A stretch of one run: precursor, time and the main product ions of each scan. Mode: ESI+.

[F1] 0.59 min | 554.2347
120.0819 32 / 132.0818 20 / 166.0863 89 / 167.0890 18 / 178.0859 47 /
209.0923 30 / 227.1023 34 / 246.1122 20 / 264.1236 133 / 265.1257 18 /
282.1313 35 / 292.1179 282 / 293.1199 55 / 310.1291 999 / 311.1324 190 /
312.1336 29 / 328.1392 225 / 329.1429 51

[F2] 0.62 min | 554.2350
116.0698 30 / 120.0811 28 / 132.0816 34 / 166.0850 67 / 178.0863 65 /
181.0711 25 / 181.0985 26 / 209.0919 47 / 227.1043 77 / 264.1225 147 /
282.1340 42 / 292.1182 322 / 293.1230 60 / 309.1808 39 / 310.1283 999 /
311.1319 198 / 328.1400 233 / 329.1412 57

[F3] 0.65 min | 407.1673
84.0457 67 / 116.0704 475 / 117.0733 33 / 138.0654 29 / 166.0892 23 /
173.1269 22 / 181.0720 510 / 181.0979 163 / 182.0744 62 / 182.0989 27 /
183.1128 27 / 209.0939 180 / 227.0565 26 / 227.1028 999 / 228.1066 108 /
229.1116 26 / 249.0844 34 / 278.0902 24

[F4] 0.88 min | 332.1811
77.0396 25 / 84.0460 36 / 86.0968 112 / 105.0341 261 / 127.0402 44 /
136.0738 21 / 142.0862 17 / 146.0613 35 / 149.0602 999 / 150.0645 95 /
152.1089 20 / 175.0824 21 / 182.0818 20 / 187.1050 25 / 188.0706 90 /
203.1366 17 / 205.0984 20 / 217.1200 22

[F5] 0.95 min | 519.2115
132.0794 23 / 133.0622 17 / 136.0806 17 / 144.0804 23 / 146.0598 101 /
151.0394 16 / 159.0930 30 / 163.0407 18 / 167.0825 25 / 170.0597 21 /
181.0986 17 / 188.0702 999 / 189.0751 133 / 205.0976 243 / 206.0993 45 /
294.1123 15 / 337.1050 78 / 338.1123 21

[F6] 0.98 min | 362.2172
105.0341 342 / 106.0358 82 / 110.0712 210 / 143.1169 137 / 144.0802 207 /
146.0593 327 / 147.0570 90 / 156.0748 234 / 159.0933 59 / 163.0769 342 /
188.0703 999 / 189.0749 79 / 205.0972 223 / 211.1048 58 / 359.1598 59 /
360.1532 55

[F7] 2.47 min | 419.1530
86.0982 59 / 151.0395 161 / 188.0676 54 / 201.1197 58 / 275.1061 78 /
317.1210 56 / 357.1507 254 / 359.1307 158 / 419.1517 999

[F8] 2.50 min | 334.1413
95.0509 18 / 105.0330 190 / 106.0374 30 / 132.0794 29 / 144.0823 19 /
146.0599 105 / 149.0143 27 / 149.0602 999 / 150.0635 82 / 159.0903 40 /
188.0699 159 / 219.0660 22 / 225.1052 26 / 230.1273 38 / 246.1227 31 /
276.1289 38 / 300.1397 29 / 317.1138 19

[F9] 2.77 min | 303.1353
120.0797 70 / 147.0463 81 / 169.0777 76 / 182.0808 105 / 182.9970 59 /
188.0701 69 / 195.0914 999 / 196.0955 155 / 206.0895 61 / 207.0918 85 /
211.0806 63 / 224.0967 78 / 225.1054 66 / 239.1143 88 / 285.1236 348 /
286.1268 115 / 293.0866 63 / 303.1379 157

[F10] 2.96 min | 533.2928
86.0972 325 / 143.1192 238 / 171.1126 516 / 173.1295 90 / 193.0823 315 /
200.1391 155 / 201.1250 129 / 228.1347 999 / 229.1366 79 / 291.1681 75 /
297.1540 113 / 313.2248 432 / 314.2246 96 / 315.1672 189 / 337.1042 122 /
341.2175 109 / 428.2520 86 / 533.2905 155

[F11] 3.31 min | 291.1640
98.0618 167 / 114.1036 255 / 131.1286 355 / 157.1072 311 / 181.0648 135 /
183.0690 127 / 198.0914 352 / 201.0531 152 / 207.0797 167 / 226.0874 112 /
235.0753 234 / 252.0802 112 / 263.0713 260 / 265.0836 142 / 267.1011 170 /
277.0840 166 / 278.0580 999 / 279.0621 197

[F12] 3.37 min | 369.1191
85.0279 24 / 91.0549 151 / 113.0255 47 / 117.0352 49 / 120.0837 40 /
141.0199 27 / 145.0280 531 / 146.0332 61 / 149.0603 82 / 177.0547 999 /
178.0584 130 / 193.0888 40 / 204.0952 26 / 207.0643 30 / 291.1677 53 /
293.0800 90 / 295.0972 82 / 321.0789 91

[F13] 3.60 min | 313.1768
72.0837 54 / 98.0615 80 / 105.0336 352 / 145.1450 342 / 149.0598 999 /
150.0606 92 / 157.1098 55 / 171.1233 211 / 201.0563 73 / 211.0892 59 /
235.0852 59 / 265.0897 105 / 283.1060 61 / 292.0715 90 / 293.0815 110 /
307.0964 141 / 308.0684 306 / 309.0710 55

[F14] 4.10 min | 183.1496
72.0825 999 / 73.0848 27 / 109.0755 33 / 137.0704 259 / 138.0766 76 /
139.0876 24 / 151.0868 38 / 152.0951 125 / 153.1022 67 / 181.1336 54

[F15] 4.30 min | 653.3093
86.0957 32 / 116.0720 46 / 120.0812 114 / 155.0833 49 / 199.1084 39 /
213.0974 27 / 226.1207 37 / 244.1283 35 / 313.1492 30 / 337.1060 999 /
338.1085 184 / 339.0916 32 / 339.1434 35 / 427.2354 28 / 650.2725 45 /
650.3257 30 / 651.3039 55 / 653.3098 48

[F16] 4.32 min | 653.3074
70.0662 47 / 86.0958 26 / 110.0716 40 / 116.0691 27 / 120.0804 120 /
200.1320 29 / 213.1243 57 / 228.1370 30 / 295.1405 35 / 337.1040 999 /
338.1053 151 / 339.1133 43 / 339.1862 29 / 365.1376 28 / 650.3168 32 /
651.2244 32 / 651.2966 31 / 651.3396 39

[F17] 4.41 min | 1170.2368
86.0974 125 / 183.1147 151 / 200.1396 935 / 201.1427 128 / 228.1345 999 /
229.1358 206 / 233.1291 168 / 261.1256 140 / 325.1513 176 / 342.1778 656 /
343.1729 112 / 344.1617 200 / 362.1699 162 / 455.2611 440 / 569.3069 132 /
754.3853 124 / 1163.9003 129 / 1170.2371 500

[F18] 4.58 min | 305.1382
149.0564 46 / 153.0166 64 / 163.0392 44 / 180.0846 62 / 205.0769 96 /
206.0850 218 / 207.0926 55 / 217.0499 30 / 229.0483 36 / 232.0606 82 /
234.0781 61 / 235.0891 111 / 243.0949 30 / 257.0409 42 / 258.1068 40 /
263.0819 999 / 281.0944 61 / 303.0502 447

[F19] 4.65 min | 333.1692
95.0508 20 / 105.0337 226 / 106.0375 23 / 120.0833 16 / 149.0247 18 /
149.0595 999 / 150.0656 111 / 177.0569 19

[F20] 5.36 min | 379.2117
151.0764 183 / 161.0588 279 / 163.0760 255 / 167.0335 184 / 175.0746 299 /
179.0686 147 / 185.0598 161 / 191.0697 222 / 203.0706 999 / 204.0762 164 /
209.0793 368 / 217.1219 242 / 221.0811 704 / 239.0910 166 / 259.1313 340 /
261.1472 169 / 277.1407 249 / 344.2545 157

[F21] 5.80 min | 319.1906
105.0713 41 / 119.0848 38 / 121.0646 67 / 123.0429 75 / 133.0636 54 /
149.0605 127 / 151.0735 60 / 153.0538 375 / 175.0737 49 / 177.0553 999 /
178.0591 86 / 189.1281 47 / 195.0646 520 / 196.0672 75 / 227.1075 40 /
233.1192 61 / 245.1159 61 / 251.1312 72

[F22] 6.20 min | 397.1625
175.0781 57 / 201.0516 114 / 216.0279 51 / 216.0757 999 / 217.0784 160 /
239.0960 51 / 397.1656 405

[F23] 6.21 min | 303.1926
191.1055 57 / 234.1216 225 / 303.1924 999

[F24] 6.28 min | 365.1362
105.0343 39 / 131.0006 40 / 155.0327 69 / 167.0348 423 / 179.0742 56 /
189.0565 43 / 207.0646 940 / 208.0664 87 / 221.0811 68 / 223.0966 449 /
225.0377 44 / 225.0770 999 / 226.0823 58 / 275.1306 40 / 279.1225 40 /
281.1370 65 / 297.1330 77 / 365.1373 210

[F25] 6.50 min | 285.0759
105.0362 29 / 123.0067 51 / 131.0015 62 / 137.0264 66 / 141.0155 41 /
149.0126 78 / 165.0189 999 / 166.0225 103 / 167.0218 31 / 183.0301 135

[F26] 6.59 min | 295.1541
137.0594 72 / 147.0797 70 / 163.0760 87 / 175.0749 169 / 177.0909 96 /
179.0346 280 / 179.0691 183 / 183.0292 97 / 185.0589 66 / 191.0694 113 /
197.0435 42 / 203.0700 230 / 204.0740 46 / 221.0816 910 / 222.0836 128 /
239.0906 999 / 240.0917 97 / 275.1643 131

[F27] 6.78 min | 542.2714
195.0875 249 / 225.0770 240 / 263.1271 150 / 309.1005 152 / 313.1795 161 /
324.1493 168 / 327.1154 171 / 331.1925 273 / 337.0944 232 / 350.1672 365 /
355.1066 130 / 359.1669 387 / 387.1488 420 / 388.1538 142 / 405.1581 999 /
406.1670 167 / 423.1690 511 / 424.1688 152

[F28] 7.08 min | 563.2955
97.0650 262 / 227.0907 387 / 239.0914 429 / 277.1433 236 / 331.1576 193 /
338.1469 188 / 340.1635 186 / 341.1287 268 / 345.2065 599 / 364.1823 320 /
373.1799 450 / 373.6881 200 / 382.1872 189 / 383.1558 226 / 401.1633 592 /
419.1753 999 / 420.1788 243 / 437.1846 670

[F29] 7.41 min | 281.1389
133.0682 54 / 137.0614 57 / 149.0191 45 / 161.0595 164 / 165.0574 125 /
179.0693 95 / 189.0532 67 / 207.0647 999 / 208.0692 95 / 225.0764 543 /
226.0791 59

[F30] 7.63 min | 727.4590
337.0951 28 / 365.1056 27 / 365.1373 30 / 727.4595 999

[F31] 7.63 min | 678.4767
133.0871 56 / 163.0768 29 / 177.1135 97 / 247.2036 120 / 291.2348 162 /
292.2327 59 / 337.1039 402 / 338.1040 73 / 363.2536 80 / 365.1373 999 /
365.2680 29 / 366.1415 147 / 661.4567 50 / 678.4729 29

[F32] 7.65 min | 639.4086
639.3152 30 / 639.4095 999

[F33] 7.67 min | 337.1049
149.0124 82 / 151.0125 57 / 179.0356 103 / 299.0431 55 / 337.1063 999

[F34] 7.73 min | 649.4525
149.0145 11 / 337.1055 999 / 338.1077 144 / 339.1114 16 / 649.4506 507

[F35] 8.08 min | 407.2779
149.0614 27 / 269.0379 32 / 347.2564 272 / 348.2684 41 / 407.2771 999

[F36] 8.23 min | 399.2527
175.0180 58 / 177.0158 90 / 195.0280 62 / 207.0644 49 / 219.0653 999 /
220.0714 108 / 273.1083 78 / 275.1267 73

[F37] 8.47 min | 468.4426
102.0943 48 / 123.1195 54 / 311.2952 518 / 312.3011 185 / 328.3179 143 /
368.3517 999 / 369.3554 320 / 468.4402 632

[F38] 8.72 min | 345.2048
105.0337 233 / 163.0395 494 / 163.0748 337 / 181.0459 92 / 203.0691 113 /
207.1042 53 / 219.1017 999 / 220.1041 98 / 221.0851 90 / 275.1630 115

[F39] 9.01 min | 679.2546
337.1052 607 / 338.1075 105 / 365.1362 999 / 366.1387 240 / 367.1404 48 /
622.0239 25

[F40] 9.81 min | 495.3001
494.5681 242 / 495.3005 999 / 495.5700 107

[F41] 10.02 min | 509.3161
507.3305 40 / 509.3165 999

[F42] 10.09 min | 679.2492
337.1055 601 / 338.1097 86 / 365.1365 999 / 366.1393 250 / 367.1479 44

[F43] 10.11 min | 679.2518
337.1034 484 / 338.1090 107 / 365.1358 999 / 366.1402 182 / 367.1421 24 /
677.4077 29

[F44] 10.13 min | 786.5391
99.0799 32 / 184.0751 61 / 337.1052 74 / 365.1307 87 / 447.2922 78 /
505.3355 42 / 563.3843 32 / 786.5375 999

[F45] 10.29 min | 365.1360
200.2050 79 / 347.0923 61 / 365.1362 999

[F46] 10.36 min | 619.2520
125.9916 33 / 289.9403 35 / 291.9376 32 / 331.9525 73 / 333.9502 33 /
351.9618 62 / 353.9572 34 / 393.9712 159 / 395.9656 37 / 413.9760 114 /
415.9723 123 / 455.9876 111 / 457.9817 32 / 475.9938 155 / 477.9893 310 /
540.0063 999 / 541.0102 70 / 558.0149 319

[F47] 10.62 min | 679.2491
337.1051 563 / 338.1067 109 / 339.1031 23 / 365.0486 22 / 365.1365 999 /
366.1383 259 / 367.1396 29 / 677.4130 41

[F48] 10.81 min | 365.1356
347.0962 999

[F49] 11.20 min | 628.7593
365.1017 95 / 447.2932 68 / 628.7606 999

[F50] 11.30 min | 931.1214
157.1213 23 / 337.1068 52 / 365.1077 60 / 417.2480 57 / 475.2882 37 /
533.3243 37 / 591.3755 55 / 649.4121 53 / 707.4640 36 / 765.4738 27 /
823.5284 26 / 824.5435 23 / 881.5768 28 / 928.1530 41 / 928.6473 41 /
931.1213 999

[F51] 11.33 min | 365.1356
185.0454 39 / 243.0994 96 / 347.0964 39 / 365.1340 999

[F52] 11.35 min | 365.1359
105.0337 41 / 347.0944 35 / 365.1339 999

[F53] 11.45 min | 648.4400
337.0450 30 / 337.1049 999 / 338.1082 177 / 365.1029 21 / 365.1405 17 /
380.2433 11 / 409.2660 11 / 475.2901 13 / 621.4147 11 / 648.4406 331

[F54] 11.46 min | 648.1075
337.1039 999 / 338.1088 143 / 365.1061 17 / 380.2468 11 / 389.2497 12 /
409.2715 11 / 438.2813 13 / 467.3080 12 / 505.3353 11 / 510.3283 11 /
563.3771 12 / 632.0844 12 / 632.4168 17 / 648.1055 382

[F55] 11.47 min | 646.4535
197.1183 27 / 337.1051 999 / 338.1101 55 / 351.2175 37 / 365.1057 73 /
380.2410 27 / 394.2542 29 / 409.7638 29 / 475.2882 26 / 505.3386 40 /
563.3832 27 / 632.0854 41 / 632.4255 42

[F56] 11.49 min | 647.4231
337.1052 999 / 338.1079 132 / 351.2220 16 / 365.1094 38 / 409.2665 15 /
438.2823 20 / 467.3157 22 / 616.7570 14 / 632.0945 22 / 632.7631 17 /
647.4242 253

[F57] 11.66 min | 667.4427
337.1064 99 / 365.1067 144 / 649.4127 59 / 651.7649 49 / 667.4466 999

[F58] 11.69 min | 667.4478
87.0459 35 / 365.1046 94 / 409.2678 46 / 423.2687 35 / 475.2842 34 /
481.3001 36 / 533.3340 38 / 563.3837 43 / 621.4054 31 / 651.4430 56 /
651.5762 30 / 651.7609 48 / 667.4483 999

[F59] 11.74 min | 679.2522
132.9831 24 / 243.0993 16 / 337.1069 442 / 338.1075 101 / 365.1365 999 /
366.1402 211 / 367.1431 37 / 677.4046 31

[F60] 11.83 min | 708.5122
337.1036 118 / 365.1360 999 / 366.1363 199 / 439.2025 78 / 495.2651 406 /
496.2665 105 / 551.3286 586 / 552.3337 226 / 607.3901 445 / 608.3912 294 /
609.4007 73 / 663.4552 457 / 664.4589 305 / 665.4771 67 / 705.4481 48

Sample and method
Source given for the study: food fermentation metagenome
Instrument: maXis
Study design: Untargeted LC-MS/MS metabolomics of commercial and homemade fermented beverages and related liquid foods (beer, wine, kombucha, spirits, kefir and others) from the Global FoodOmics project. Samples differ by product type and there is no experimental intervention.
Preparation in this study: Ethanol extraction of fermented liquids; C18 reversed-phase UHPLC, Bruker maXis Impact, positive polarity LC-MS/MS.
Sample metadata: extract: ethanol; method: C18 RP-UHPLC, positive mode, maXis Impact
Project: GFOP - Food - Plate3 fermentedLQ
Accession: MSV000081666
